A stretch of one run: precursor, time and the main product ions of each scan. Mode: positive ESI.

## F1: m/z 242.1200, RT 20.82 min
```
224.1852|100
182.0496|66
225.1909|25
196.1228|24
201.1424|22
197.1523|21
130.0798|12
98.1253|12
213.0662|12
214.1167|11
186.1620|10
185.1716|9
154.0032|9
108.0763|8
170.1487|8
169.0235|8
182.8922|7
108.9157|7
152.0949|6
126.0711|6
166.1530|5
206.1599|5
173.9932|5
111.8546|4
155.0930|4
180.1621|3
184.1703|3
113.1211|3
193.1146|2
159.1452|2
110.8812|2
156.1092|2
153.1754|2
72.0836|1
198.2028|1
207.2126|1
```

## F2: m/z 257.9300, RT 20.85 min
```
241.0688|100
240.1182|32
197.9252|15
157.8892|12
197.0411|12
239.1883|12
213.1856|11
229.1370|10
212.1207|7
168.1420|6
117.0439|5
200.1072|5
186.0998|4
165.1284|4
222.7981|4
196.0500|3
129.0048|3
249.1751|3
214.2023|3
182.1751|3
90.0764|3
183.9629|3
201.0974|3
139.9904|3
101.0074|3
137.0302|2
243.9247|2
188.0807|2
139.1532|2
80.9938|2
216.1412|2
183.0685|2
206.1311|2
253.1928|1
219.9659|1
160.9667|1
```

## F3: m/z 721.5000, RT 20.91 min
```
661.4377|100
371.1569|80
605.3661|76
372.1633|50
357.1472|49
197.0800|47
549.3083|46
544.5170|43
123.0415|41
541.6078|41
124.9813|40
137.8676|40
674.3813|40
704.6959|39
178.0980|39
595.4706|37
146.0837|36
387.1580|36
202.0317|36
101.0598|34
```

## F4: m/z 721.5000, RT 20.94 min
```
721.5049|100
661.5688|56
702.7529|24
703.7296|24
704.6421|17
636.4447|14
660.5731|14
585.1100|10
663.4384|9
531.4590|8
685.7474|8
591.3308|7
678.9378|7
637.1442|6
675.6999|6
535.3593|6
647.5818|6
694.6324|5
665.2114|5
489.5196|5
614.5698|5
691.3264|4
561.2311|4
283.3007|4
311.2650|4
425.3621|4
677.5912|4
664.3068|4
621.5970|4
499.4501|4
645.2827|4
523.5117|4
165.1278|3
329.3754|3
463.3576|3
431.3228|3
```

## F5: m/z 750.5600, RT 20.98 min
```
663.3028|100
732.5558|45
715.5954|22
733.6736|19
607.2710|18
731.6292|18
690.4714|18
692.3630|10
664.7914|10
704.5352|10
665.6808|9
689.5456|8
741.6624|7
628.7393|6
691.6559|5
676.5044|5
702.7850|5
614.3033|4
465.0388|4
675.4157|4
549.3083|4
499.2617|4
714.3777|4
417.2117|4
693.4405|4
579.6410|4
660.4438|4
720.1228|4
703.9217|3
601.2215|3
687.6252|3
560.5115|3
634.0638|3
674.3166|3
713.6003|3
679.3077|3
```

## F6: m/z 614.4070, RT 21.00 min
```
597.3672|100
596.4634|37
415.1801|24
579.2325|21
529.0796|14
595.4464|7
554.2013|6
357.1175|6
227.0796|6
529.8849|6
584.2464|6
556.2632|5
359.1215|5
585.5096|5
```

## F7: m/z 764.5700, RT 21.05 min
```
102.1273|100
746.4175|2
```

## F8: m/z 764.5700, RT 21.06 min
```
746.5436|100
747.4724|70
679.1154|21
745.5695|20
706.1234|20
748.5878|19
704.0237|15
704.7209|13
728.8522|13
729.5616|11
663.5059|11
578.2206|9
575.4751|8
675.7853|8
642.9515|8
666.7014|8
660.3522|7
714.0364|7
711.4549|7
631.2029|7
674.4974|7
716.6598|6
679.8530|6
690.4768|6
517.9788|6
602.6617|6
683.3826|6
627.8177|5
500.2836|5
408.2724|5
662.6352|5
507.8859|5
520.3674|5
700.4977|5
632.3136|4
546.4479|4
```

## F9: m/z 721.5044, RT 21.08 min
```
702.5873|100
661.6229|91
663.3947|57
704.2253|51
601.6588|49
685.4894|45
647.4793|42
636.4979|38
554.0206|36
690.2729|29
197.1009|26
591.6396|24
515.3058|23
589.5438|22
694.6316|21
379.2970|20
521.2249|20
603.3696|20
421.4235|19
310.2874|19
372.3859|19
703.3465|19
645.5222|18
627.4884|16
279.2615|16
337.3554|15
424.4131|14
637.2684|13
664.4584|13
497.4455|13
309.3448|13
696.1091|13
361.3109|12
433.4367|12
588.4324|12
451.1427|12
```

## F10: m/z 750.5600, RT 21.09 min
```
663.4105|100
750.5626|41
664.3362|24
665.3055|23
732.5536|16
690.5530|16
731.5266|14
607.3918|11
666.0471|8
714.2877|8
705.6014|7
715.8593|6
526.5096|6
666.8793|6
611.3107|6
657.4376|5
733.7225|5
372.2916|5
645.5218|5
311.3252|5
594.5773|5
417.6778|4
593.2791|4
281.2223|4
734.6719|4
704.6392|4
718.6402|4
558.6567|4
721.9791|4
527.2621|3
676.6169|3
678.2710|3
538.4292|3
341.1750|3
525.3453|3
410.2509|3
```

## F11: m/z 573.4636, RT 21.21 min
```
554.3521|100
123.0412|60
255.1221|40
343.1305|34
555.3574|32
137.0571|32
181.0851|31
```

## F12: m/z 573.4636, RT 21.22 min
```
555.4589|100
556.4493|39
515.3545|29
513.2889|28
443.2640|27
554.3732|26
488.1097|21
537.4252|16
383.1775|13
499.1180|13
541.0115|12
468.3899|12
564.3103|11
327.1185|11
355.3038|11
485.3954|11
384.3747|10
356.2651|10
367.2238|9
489.1918|9
497.2519|9
255.1017|9
369.2019|9
565.2747|8
455.3082|8
529.4471|8
381.1508|8
457.2637|8
253.1529|8
441.1744|8
179.1375|8
193.0710|8
122.9613|7
487.4073|7
412.3870|7
295.2000|7
```

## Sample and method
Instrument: LTQ Velos ETD
Run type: blank
Method: lipidomics LC-MS/MS positive mode
Study: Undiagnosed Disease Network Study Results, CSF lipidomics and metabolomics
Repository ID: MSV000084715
